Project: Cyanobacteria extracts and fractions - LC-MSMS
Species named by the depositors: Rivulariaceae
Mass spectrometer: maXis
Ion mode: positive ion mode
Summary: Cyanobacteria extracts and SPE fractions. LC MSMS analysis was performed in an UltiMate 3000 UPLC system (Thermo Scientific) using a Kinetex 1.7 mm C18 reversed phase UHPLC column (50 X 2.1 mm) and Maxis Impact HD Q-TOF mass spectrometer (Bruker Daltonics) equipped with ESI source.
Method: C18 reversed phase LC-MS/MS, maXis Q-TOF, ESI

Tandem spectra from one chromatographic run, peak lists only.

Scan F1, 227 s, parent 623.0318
125.964=4%
269.924=5%
289.930=5%
331.944=10%
351.952=8%
353.945=4%
373.956=4%
393.964=21%
413.971=12%
415.967=12%
455.983=16%
457.980=5%
475.991=19%
477.985=33%
478.984=4%
540.004=89%
541.007=9%
558.015=27%
623.032=100%

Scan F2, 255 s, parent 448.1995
98.944=23%
134.914=10%
152.928=13%
162.914=20%
176.931=10%
180.925=13%
198.940=24%
210.943=19%
212.955=15%
228.952=14%
230.966=17%
246.963=10%
307.183=22%
325.197=26%
329.191=20%
343.206=36%
389.159=15%
407.171=53%
408.169=15%
425.182=100%
443.195=54%
444.193=11%

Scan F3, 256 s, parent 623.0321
269.923=4%
289.931=5%
331.945=7%
351.952=7%
393.964=19%
413.970=13%
415.966=11%
455.983=16%
457.978=6%
475.990=18%
477.986=31%
478.987=4%
540.004=83%
541.008=10%
558.015=25%
559.018=4%
623.032=100%

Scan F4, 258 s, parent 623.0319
269.923=4%
287.934=4%
289.931=6%
290.916=4%
331.944=11%
333.940=4%
351.951=8%
353.944=4%
373.956=4%
393.963=22%
413.971=12%
415.967=12%
455.984=18%
457.980=6%
475.990=21%
477.985=35%
478.984=4%
540.004=93%
541.007=10%
558.015=32%
623.032=100%

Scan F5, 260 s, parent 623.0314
269.923=4%
287.934=4%
289.931=6%
290.916=4%
331.944=12%
351.950=8%
353.947=4%
373.955=4%
391.965=4%
393.963=17%
395.961=4%
413.970=14%
415.966=12%
455.982=17%
457.977=4%
475.989=19%
477.985=33%
540.004=87%
541.008=8%
558.015=29%
623.032=100%

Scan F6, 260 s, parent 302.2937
70.030=2%
71.049=1%
85.069=1%
88.043=5%
102.061=3%
106.056=6%
107.058=1%
240.252=1%
258.264=2%
284.282=17%
285.286=3%
302.293=100%

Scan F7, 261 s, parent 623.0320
289.930=6%
331.945=9%
351.951=5%
393.963=17%
413.970=11%
415.967=11%
455.983=13%
457.979=5%
475.991=17%
477.986=28%
540.005=76%
541.006=8%
558.016=25%
623.032=100%

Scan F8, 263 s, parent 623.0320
269.922=4%
289.930=6%
291.926=4%
331.944=10%
351.950=7%
373.957=4%
393.964=17%
395.958=4%
413.971=11%
415.967=12%
455.982=15%
457.980=5%
475.988=20%
477.985=29%
478.982=4%
540.004=81%
541.007=8%
558.015=26%
623.032=100%

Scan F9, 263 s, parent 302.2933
84.927=2%
88.042=5%
102.060=3%
106.056=12%
119.056=2%
130.975=3%
133.076=2%
159.090=4%
186.115=2%
258.267=4%
284.282=20%
285.284=4%
302.293=100%

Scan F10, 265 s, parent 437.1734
124.976=5%
237.962=6%
271.177=6%
287.174=5%
317.135=30%
335.150=24%
337.106=14%
338.110=6%
353.156=100%
354.161=8%
355.117=17%
371.083=6%
371.169=33%
373.131=8%
374.134=7%
389.176=9%
391.139=63%
392.140=6%
393.136=7%
407.113=23%
409.151=30%
410.151=11%

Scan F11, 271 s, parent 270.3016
90.945=1%
102.096=2%
136.894=2%
160.901=2%
184.182=2%
186.201=44%
187.205=5%
270.302=100%

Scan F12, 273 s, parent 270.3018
102.097=4%
130.975=1%
160.899=1%
184.186=3%
186.201=27%
187.205=5%
270.302=100%

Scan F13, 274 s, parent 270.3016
85.067=1%
102.098=3%
114.099=1%
184.187=2%
186.201=32%
187.205=3%
270.302=100%

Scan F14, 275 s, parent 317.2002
91.021=6%
105.041=12%
107.055=9%
119.056=12%
133.074=6%
145.076=8%
157.076=10%
159.095=9%
161.075=10%
171.098=10%
173.107=9%
177.068=7%
185.110=6%
207.014=18%
223.046=23%
225.025=100%
225.107=6%
226.027=18%
227.024=18%
228.005=6%
281.038=6%
299.048=15%

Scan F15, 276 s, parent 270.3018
102.096=2%
184.185=4%
186.201=33%
187.204=3%
270.301=100%

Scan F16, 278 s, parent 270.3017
102.097=3%
184.185=3%
186.202=34%
187.204=4%
270.302=100%

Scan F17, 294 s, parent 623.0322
289.931=5%
329.948=4%
331.944=10%
351.951=6%
353.949=4%
393.964=19%
413.971=11%
415.967=12%
455.982=18%
457.978=4%
475.990=21%
477.986=35%
478.980=4%
540.004=86%
541.007=10%
558.015=28%
623.031=100%

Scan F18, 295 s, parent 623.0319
269.922=4%
289.931=4%
331.944=6%
351.951=7%
393.964=16%
413.970=10%
415.967=10%
455.982=13%
457.981=4%
475.989=15%
477.985=27%
540.004=74%
541.007=10%
558.015=24%
623.032=100%

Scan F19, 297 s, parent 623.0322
269.923=4%
287.934=4%
289.931=6%
331.944=9%
351.951=8%
353.946=4%
393.964=18%
395.961=4%
413.971=10%
415.966=10%
455.983=16%
457.980=4%
475.990=17%
477.985=29%
540.004=78%
541.008=9%
558.016=27%
623.032=100%

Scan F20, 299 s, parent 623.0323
269.923=4%
289.930=6%
331.943=10%
351.951=6%
393.964=18%
413.970=11%
415.967=12%
455.983=14%
457.979=5%
475.991=19%
477.985=31%
540.005=86%
541.007=8%
558.015=27%
623.032=100%

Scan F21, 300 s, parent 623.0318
289.931=5%
331.944=9%
351.951=7%
393.963=20%
413.969=12%
415.966=12%
455.982=17%
457.978=5%
475.990=16%
477.985=31%
540.004=80%
541.006=10%
558.015=26%
559.020=4%
623.032=100%

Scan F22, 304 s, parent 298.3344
83.049=3%
114.099=3%
121.074=6%
162.894=4%
165.027=3%
173.113=4%
184.186=4%
186.201=79%
187.205=8%
219.050=3%
236.911=3%
254.270=14%
255.275=3%
296.283=3%
298.335=100%

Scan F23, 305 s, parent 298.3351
69.034=5%
71.045=3%
81.038=4%
84.925=5%
93.038=4%
95.054=5%
100.081=4%
105.039=4%
107.056=8%
158.912=4%
176.919=6%
184.182=5%
185.112=3%
186.201=72%
187.205=4%
194.931=5%
250.924=9%
252.933=5%
254.270=8%
298.334=100%

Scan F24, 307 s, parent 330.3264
88.044=7%
102.060=4%
106.056=4%
134.083=2%
160.902=2%
192.917=2%
232.912=2%
246.896=2%
289.054=2%
312.314=18%
313.323=4%
330.326=100%

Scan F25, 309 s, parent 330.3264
88.043=5%
91.022=1%
102.060=2%
106.056=5%
121.073=1%
163.062=1%
250.921=1%
286.300=3%
312.315=11%
313.314=1%
330.326=100%

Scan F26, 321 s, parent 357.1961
174.880=48%
206.912=48%
220.920=64%
270.970=41%
311.173=38%
312.312=38%
318.870=41%
355.179=100%
355.236=38%
357.192=71%

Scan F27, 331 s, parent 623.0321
289.932=5%
331.943=9%
351.950=7%
353.949=4%
373.956=4%
393.964=20%
413.970=12%
415.966=13%
455.982=16%
457.978=5%
475.989=19%
477.985=36%
478.984=4%
540.004=84%
541.008=9%
558.014=28%
623.031=100%

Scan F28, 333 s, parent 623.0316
269.923=4%
289.931=6%
290.914=4%
331.944=8%
351.951=6%
353.945=4%
393.964=20%
413.971=12%
415.967=11%
455.982=14%
457.980=5%
475.991=18%
477.985=31%
478.980=4%
540.004=88%
541.006=8%
558.014=28%
559.019=4%
623.032=100%

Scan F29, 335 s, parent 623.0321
125.964=4%
269.923=4%
289.931=6%
290.917=4%
329.947=4%
331.943=11%
351.951=7%
353.944=4%
373.959=4%
393.963=21%
413.970=13%
415.967=11%
455.983=16%
457.978=5%
475.990=20%
477.985=32%
478.987=4%
540.004=82%
541.008=9%
558.015=27%
623.032=100%

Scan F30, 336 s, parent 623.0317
269.923=4%
289.931=5%
329.950=4%
331.944=12%
333.942=5%
351.952=7%
353.945=4%
393.965=23%
395.958=4%
413.970=12%
415.967=11%
455.983=17%
457.978=6%
475.990=18%
477.986=32%
478.985=5%
540.004=88%
541.007=10%
558.014=30%
623.031=100%

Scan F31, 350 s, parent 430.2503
95.055=3%
97.069=2%
109.073=2%
133.076=2%
158.939=2%
208.039=2%
221.172=20%
261.167=3%
291.095=2%
340.214=3%
341.207=2%
358.227=43%
359.229=10%
368.187=2%
430.251=100%

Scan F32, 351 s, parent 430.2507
90.942=2%
95.053=5%
221.172=23%
222.175=6%
227.018=2%
261.169=3%
276.071=4%
291.103=2%
329.131=2%
340.214=7%
358.226=48%
359.229=14%
387.224=2%
430.251=100%

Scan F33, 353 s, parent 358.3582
88.043=9%
231.128=3%
233.095=2%
293.167=3%
314.330=4%
340.348=11%
341.345=4%
345.183=2%
356.278=4%
358.360=100%

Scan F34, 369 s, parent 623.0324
269.923=4%
289.930=5%
291.926=5%
329.948=4%
331.944=9%
351.949=7%
393.964=18%
413.971=12%
415.967=12%
455.983=18%
457.979=4%
475.990=18%
477.985=32%
478.983=4%
540.004=83%
541.006=9%
558.015=26%
623.032=100%

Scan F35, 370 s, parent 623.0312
269.923=4%
289.930=5%
290.915=4%
331.943=10%
351.951=5%
353.947=4%
393.963=18%
413.970=12%
415.966=10%
455.983=16%
457.980=5%
475.991=18%
477.985=27%
540.003=86%
541.009=10%
558.016=26%
623.031=100%

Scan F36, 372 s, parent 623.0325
269.921=4%
289.930=4%
291.926=3%
329.946=4%
331.943=9%
351.952=7%
353.944=3%
373.957=4%
393.964=19%
413.971=11%
415.966=12%
455.984=15%
457.977=5%
475.990=17%
477.985=28%
540.004=73%
541.007=9%
558.016=24%
623.032=100%

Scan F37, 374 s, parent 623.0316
269.923=4%
287.937=4%
289.931=6%
291.926=4%
329.948=4%
331.944=10%
351.951=8%
353.946=6%
373.957=4%
393.963=19%
395.960=4%
413.971=12%
415.966=12%
455.983=17%
457.979=5%
475.990=19%
477.986=32%
478.987=4%
540.004=82%
541.006=10%
558.015=28%
623.032=100%

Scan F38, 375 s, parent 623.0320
269.923=4%
287.936=4%
289.930=6%
331.945=10%
351.950=7%
373.958=4%
393.964=19%
413.971=11%
415.968=12%
455.983=17%
457.980=5%
475.990=19%
477.986=31%
540.004=84%
541.008=11%
558.015=27%
623.032=100%

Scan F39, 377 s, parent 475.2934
200.934=5%
251.031=72%
252.035=15%
269.042=3%
307.099=100%
308.103=17%
309.106=4%
363.162=79%
364.167=19%
419.232=8%

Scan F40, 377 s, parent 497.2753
90.944=6%
195.019=6%
305.135=6%
317.164=6%
360.854=6%
441.208=24%
442.224=7%
497.277=100%

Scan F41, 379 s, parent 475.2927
251.032=100%
252.034=8%
307.097=83%
308.099=14%
309.097=4%
317.167=5%
335.177=20%
336.186=6%
363.162=66%
364.165=32%
365.174=4%
419.230=9%

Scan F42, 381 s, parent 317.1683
81.035=12%
91.021=9%
95.054=9%
107.054=20%
109.072=11%
110.946=10%
133.073=12%
135.054=12%
143.061=9%
145.074=14%
147.090=18%
157.078=13%
161.073=20%
161.111=10%
169.078=11%
171.095=12%
175.090=12%
185.079=9%
197.111=11%
211.125=9%
215.126=10%
317.167=100%

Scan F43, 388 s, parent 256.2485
88.044=10%
89.046=5%
97.961=4%
102.062=15%
116.078=8%
144.113=5%
150.913=4%
150.951=4%
158.132=5%
172.146=5%
212.220=10%
256.248=100%

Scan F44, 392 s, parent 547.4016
293.166=32%
294.169=6%
311.178=100%
312.181=16%
329.189=66%
330.193=12%

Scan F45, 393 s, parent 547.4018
293.166=33%
294.170=6%
311.178=100%
312.181=18%
313.181=3%
329.190=75%
330.193=15%

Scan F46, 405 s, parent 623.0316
269.923=4%
289.929=5%
290.915=4%
331.943=9%
351.950=7%
393.964=18%
413.971=8%
415.966=9%
455.983=13%
457.981=5%
475.989=19%
477.985=29%
478.982=4%
540.004=81%
541.005=10%
558.016=24%
623.032=100%

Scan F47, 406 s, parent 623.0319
269.923=4%
289.931=6%
291.928=4%
329.948=4%
331.943=10%
351.950=6%
393.963=17%
413.971=12%
415.966=12%
455.982=16%
457.979=6%
475.989=20%
477.985=33%
478.983=4%
540.004=84%
541.006=9%
558.015=27%
623.032=100%

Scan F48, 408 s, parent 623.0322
269.924=4%
289.931=5%
290.913=4%
331.943=11%
351.951=7%
353.946=4%
393.964=19%
413.971=12%
415.966=11%
455.982=17%
457.979=5%
475.990=18%
477.985=30%
540.004=86%
541.008=11%
558.015=25%
623.032=100%

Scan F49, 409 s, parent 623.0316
269.923=4%
289.929=4%
331.943=8%
351.952=5%
393.964=15%
413.971=10%
415.967=11%
455.982=14%
457.979=5%
475.989=19%
477.985=31%
540.004=83%
541.006=10%
558.015=27%
623.032=100%

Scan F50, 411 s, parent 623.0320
269.924=4%
289.929=6%
331.943=10%
351.951=7%
353.944=5%
393.963=21%
413.971=13%
415.967=12%
455.983=17%
457.979=6%
475.989=17%
477.985=31%
540.004=83%
541.007=9%
558.016=28%
623.032=100%

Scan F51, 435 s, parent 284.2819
74.026=4%
83.052=6%
88.041=8%
90.945=2%
95.055=2%
100.044=2%
102.061=12%
105.040=3%
125.067=2%
130.096=3%
144.119=2%
220.851=2%
241.255=2%
282.262=4%
284.281=100%

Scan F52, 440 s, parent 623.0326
269.924=4%
289.931=6%
290.917=4%
291.926=4%
331.943=10%
333.938=4%
351.950=8%
353.949=5%
373.959=4%
393.963=19%
395.959=4%
413.971=14%
415.966=12%
455.982=17%
457.980=6%
475.990=20%
477.985=33%
478.984=4%
540.004=90%
541.006=11%
558.016=29%
623.032=100%

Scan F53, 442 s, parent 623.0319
269.923=5%
289.929=5%
329.949=5%
331.944=8%
351.950=8%
353.944=4%
393.963=16%
413.970=13%
415.965=13%
455.982=17%
457.980=5%
475.989=17%
477.984=33%
478.981=3%
540.004=78%
541.006=9%
558.015=27%
623.032=100%

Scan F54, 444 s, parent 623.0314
125.964=4%
289.931=8%
331.944=8%
333.938=4%
351.951=7%
353.947=5%
373.956=4%
393.964=19%
395.959=4%
413.970=13%
415.966=14%
455.983=19%
457.980=6%
475.990=22%
477.986=35%
478.982=4%
540.004=90%
541.009=10%
558.016=28%
623.032=100%

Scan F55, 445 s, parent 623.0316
269.923=4%
287.934=4%
289.930=6%
329.949=3%
331.943=10%
333.939=3%
351.950=7%
373.956=4%
393.963=20%
413.970=13%
415.965=11%
455.982=17%
457.980=5%
475.989=18%
477.985=32%
478.985=4%
540.005=88%
541.006=10%
558.015=30%
559.018=4%
623.031=100%

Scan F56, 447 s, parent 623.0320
269.924=4%
287.935=4%
289.931=5%
290.915=5%
331.943=11%
333.939=4%
351.950=7%
353.945=4%
393.963=19%
395.959=4%
413.970=12%
415.968=12%
455.983=18%
457.981=6%
475.990=22%
477.984=32%
478.985=4%
540.004=86%
541.008=9%
558.015=28%
559.017=4%
623.032=100%

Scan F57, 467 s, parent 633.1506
107.936=5%
158.941=4%
284.994=5%
294.855=6%
329.232=18%
356.078=4%
360.029=4%
631.457=5%
633.150=100%

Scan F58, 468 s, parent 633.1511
90.944=1%
184.869=2%
200.929=1%
223.042=1%
225.045=1%
226.936=2%
282.033=1%
284.998=1%
286.985=1%
301.047=1%
329.231=2%
346.776=1%
355.059=2%
356.065=1%
357.061=2%
359.060=1%
360.029=1%
361.018=2%
372.105=1%
406.741=1%
469.275=1%
633.151=100%

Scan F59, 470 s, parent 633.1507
184.871=1%
223.046=1%
226.934=1%
266.988=1%
284.996=1%
286.002=1%
299.047=1%
355.063=1%
356.061=1%
357.058=2%
358.057=1%
359.016=1%
373.092=1%
633.150=100%

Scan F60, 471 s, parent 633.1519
184.868=10%
226.861=7%
226.937=11%
346.785=5%
355.174=5%
359.060=4%
429.826=3%
633.152=100%

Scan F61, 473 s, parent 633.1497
158.942=5%
184.869=20%
226.929=6%
294.849=9%
297.818=5%
362.844=12%
633.153=100%

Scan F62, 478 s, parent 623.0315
269.921=4%
289.930=6%
331.943=10%
351.951=7%
353.947=4%
373.955=4%
393.963=22%
395.957=4%
413.971=13%
415.967=12%
455.982=17%
457.978=6%
475.990=22%
477.985=33%
540.005=86%
541.006=11%
558.015=28%
623.032=100%

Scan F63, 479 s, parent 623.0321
269.921=4%
289.931=5%
331.944=11%
351.951=7%
393.964=17%
413.971=10%
415.967=10%
455.982=13%
457.979=5%
475.990=18%
477.985=30%
478.986=4%
540.004=72%
541.007=10%
558.017=23%
623.032=100%
